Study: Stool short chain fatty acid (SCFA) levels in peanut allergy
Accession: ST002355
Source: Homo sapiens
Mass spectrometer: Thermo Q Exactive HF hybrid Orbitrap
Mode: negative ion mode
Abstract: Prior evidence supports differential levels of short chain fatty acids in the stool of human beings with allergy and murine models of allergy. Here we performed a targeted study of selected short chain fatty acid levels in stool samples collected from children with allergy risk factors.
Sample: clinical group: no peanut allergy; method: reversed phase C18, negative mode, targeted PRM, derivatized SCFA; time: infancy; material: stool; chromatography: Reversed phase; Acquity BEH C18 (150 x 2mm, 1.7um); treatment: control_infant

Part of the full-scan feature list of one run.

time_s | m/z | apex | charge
248 | 465.8238 | 8.8e3 | -
248 | 273.9233 | 1.9e4 | -
248 | 325.8621 | 1.8e4 | -
248 | 315.8636 | 1.7e4 | -
248 | 319.9835 | 1.4e4 | -
248 | 332.9316 | 1.4e4 | -
248 | 234.9339 | 1.3e4 | -
248 | 483.7971 | 1.1e4 | -
248 | 183.0267 | 1.0e4 | -
249 | 282.9535 | 2.2e4 | -
249 | 369.9055 | 1.5e4 | -
249 | 369.8609 | 1.4e4 | -
249 | 333.9292 | 1.1e4 | -
249 | 464.8784 | 1.0e4 | -
249 | 411.8546 | 9.6e3 | -
249 | 386.8623 | 8.9e3 | -
249 | 343.8934 | 8.8e3 | -
249 | 164.0456 | 8.6e3 | -
249 | 174.9142 | 7.5e3 | -
249 | 299.9906 | 2.0e4 | -
249 | 255.8219 | 1.8e4 | -
249 | 492.8055 | 1.6e4 | -
249 | 237.8972 | 1.5e4 | -
249 | 344.8218 | 1.5e4 | -
249 | 237.9073 | 1.3e4 | -
249 | 355.8935 | 1.3e4 | -
249 | 389.8914 | 9.1e3 | -
249 | 437.8485 | 8.9e3 | -
249 | 372.9041 | 1.6e4 | -
249 | 218.9630 | 1.2e4 | -
249 | 266.8822 | 1.1e4 | -
249 | 392.8696 | 1.1e4 | -
249 | 336.8906 | 1.0e4 | -
249 | 247.8899 | 9.2e3 | -
249 | 237.1070 | 8.1e3 | -
249 | 329.9072 | 8.0e3 | -
250 | 291.8650 | 2.5e4 | -
250 | 225.9151 | 2.4e4 | -
250 | 321.9424 | 2.0e4 | -
250 | 252.8832 | 1.8e4 | -
250 | 257.8190 | 1.7e4 | -
250 | 267.8479 | 1.6e4 | -
250 | 382.8381 | 1.3e4 | -
250 | 276.9219 | 1.2e4 | -
250 | 319.8876 | 1.0e4 | -
250 | 403.8782 | 2.5e4 | -
250 | 226.8989 | 1.2e4 | -
250 | 316.9060 | 8.8e3 | -
250 | 296.8636 | 1.3e4 | -
250 | 299.8411 | 1.0e4 | -
250 | 240.8704 | 9.1e3 | -
250 | 291.8836 | 2.3e4 | -
250 | 320.9035 | 1.5e4 | -
250 | 323.9004 | 1.4e4 | -
250 | 195.9064 | 1.3e4 | -
250 | 395.9612 | 1.2e4 | -
250 | 429.8595 | 1.1e4 | -
250 | 243.9260 | 1.0e4 | -
250 | 189.8883 | 1.0e4 | -
250 | 181.9312 | 8.9e3 | -
250 | 161.9126 | 7.6e3 | -
250 | 174.9966 | 7.3e3 | -
250 | 276.9862 | 7.2e3 | -
251 | 304.9171 | 2.5e4 | -
251 | 235.9905 | 2.4e4 | -
251 | 159.1017 | 1.0e4 | -
251 | 231.8709 | 9.5e3 | -
251 | 297.9006 | 1.7e4 | -
251 | 240.9025 | 1.1e4 | -
251 | 291.9887 | 8.1e3 | -
251 | 168.8354 | 7.5e3 | -
251 | 235.8628 | 2.1e4 | -
251 | 353.8569 | 2.1e4 | -
251 | 222.9153 | 1.2e4 | -
251 | 321.9115 | 1.2e4 | -
251 | 287.9160 | 1.1e4 | -
251 | 335.8354 | 9.4e3 | -
251 | 209.9290 | 7.9e3 | -
251 | 156.9865 | 7.0e3 | -
252 | 166.9424 | 1.1e4 | -
252 | 387.8752 | 1.0e4 | -
252 | 414.7893 | 9.4e3 | -
252 | 289.8854 | 8.2e3 | -
252 | 345.8640 | 1.2e4 | -
252 | 154.9728 | 7.7e3 | -
252 | 161.9247 | 7.7e3 | -
252 | 150.9153 | 9.7e3 | -
252 | 239.8965 | 6.2e3 | -
253 | 341.9054 | 1.1e4 | -
253 | 353.8564 | 1.9e4 | -
253 | 245.8526 | 1.0e4 | -
253 | 329.9370 | 9.4e3 | -
253 | 430.8626 | 8.5e3 | -
253 | 181.9311 | 7.4e3 | -
253 | 333.9294 | 7.1e3 | -
253 | 386.8622 | 7.0e3 | -
253 | 235.8612 | 2.3e4 | -
253 | 223.9017 | 2.0e4 | -
253 | 482.8116 | 9.1e3 | -
253 | 169.9066 | 8.8e3 | -
253 | 226.8998 | 1.1e4 | -
253 | 323.1108 | 8.9e3 | -
253 | 317.9449 | 8.5e3 | -
253 | 174.9142 | 7.7e3 | -
254 | 237.8971 | 1.4e4 | -
254 | 216.0126 | 1.3e4 | -
254 | 343.8934 | 1.0e4 | -
254 | 295.9051 | 7.8e3 | -
254 | 182.9207 | 7.2e3 | -
254 | 240.8704 | 7.2e3 | -
254 | 391.8880 | 6.3e3 | -
254 | 196.0690 | 6.2e3 | -
254 | 302.8988 | 1.9e4 | -
254 | 294.9854 | 6.8e3 | -
255 | 156.9866 | 7.8e3 | -
255 | 194.9458 | 9.2e3 | -
255 | 266.9098 | 8.5e3 | -
255 | 242.8870 | 7.7e3 | -
255 | 353.8564 | 1.4e4 | -
255 | 231.8629 | 1.0e4 | -
255 | 284.0887 | 8.1e3 | -
255 | 246.9361 | 6.1e3 | -
255 | 233.9124 | 5.8e3 | -
256 | 377.8669 | 1.4e4 | -
256 | 377.8573 | 1.3e4 | -
256 | 463.7679 | 9.4e3 | -
256 | 176.9513 | 7.9e3 | -
256 | 244.9852 | 7.4e3 | -
256 | 207.9839 | 1.5e4 | -
256 | 156.9148 | 1.1e4 | -
256 | 244.9600 | 6.5e3 | -
256 | 202.9177 | 5.9e3 | -
256 | 235.9901 | 2.2e4 | -
256 | 333.8983 | 1.9e4 | -
256 | 406.2572 | 1.4e4 | -
256 | 350.8758 | 7.2e3 | -
256 | 255.9509 | 6.0e3 | -
256 | 246.9649 | 1.2e4 | -
256 | 183.0267 | 1.1e4 | -
256 | 164.0344 | 8.3e3 | -
256 | 181.0153 | 5.7e3 | -
257 | 294.9147 | 7.6e3 | -
257 | 303.9318 | 7.6e3 | -
257 | 422.8227 | 7.2e3 | -
257 | 391.8879 | 7.2e3 | -
257 | 307.8958 | 7.1e3 | -
257 | 216.9089 | 6.8e3 | -
257 | 305.9176 | 1.3e4 | -
257 | 372.9038 | 1.0e4 | -
257 | 250.9645 | 9.3e3 | -
257 | 255.8815 | 8.7e3 | -
257 | 314.8300 | 7.9e3 | -
257 | 455.8212 | 6.9e3 | -
258 | 223.9018 | 1.6e4 | -
258 | 219.9308 | 1.6e4 | -
258 | 181.9464 | 1.3e4 | -
258 | 367.8149 | 8.3e3 | -
258 | 230.9133 | 7.3e3 | -
258 | 228.9025 | 6.0e3 | -
258 | 196.9462 | 1.7e4 | -
258 | 255.9181 | 8.6e3 | -
258 | 227.9124 | 7.0e3 | -
258 | 156.9866 | 6.6e3 | -
258 | 369.9217 | 6.6e3 | -
258 | 373.9051 | 6.4e3 | -
258 | 185.0059 | 6.3e3 | -
258 | 347.9419 | 5.0e3 | -
258 | 301.9341 | 1.6e4 | -
258 | 353.8567 | 1.5e4 | -
258 | 325.9063 | 7.7e3 | -
258 | 191.9305 | 6.2e3 | -
258 | 385.8678 | 5.8e3 | -
258 | 226.9002 | 1.1e4 | -
258 | 154.8974 | 5.6e3 | -
259 | 179.8410 | 7.0e3 | -
259 | 433.8708 | 1.7e4 | -
259 | 223.9018 | 1.6e4 | -
259 | 237.8971 | 1.1e4 | -
259 | 333.9293 | 7.6e3 | -
259 | 244.9600 | 6.6e3 | -
259 | 194.9363 | 1.2e4 | -
259 | 295.9051 | 7.7e3 | -
259 | 161.0446 | 6.1e3 | -
259 | 311.9343 | 5.0e3 | -
259 | 239.8868 | 7.1e3 | -
259 | 172.9362 | 6.7e3 | -
259 | 259.9096 | 6.2e3 | -
259 | 181.8967 | 5.7e3 | -
260 | 281.0890 | 1.8e4 | -
260 | 276.9221 | 1.0e4 | -
260 | 216.9280 | 6.9e3 | -
260 | 249.0626 | 6.2e3 | -
260 | 251.8219 | 5.6e3 | -
260 | 353.8563 | 1.2e4 | -
260 | 228.9598 | 1.1e4 | -
260 | 372.9038 | 1.0e4 | -
260 | 171.8310 | 1.0e4 | -
260 | 303.9374 | 9.2e3 | -
260 | 187.0968 | 8.7e3 | -
260 | 287.9160 | 8.0e3 | -
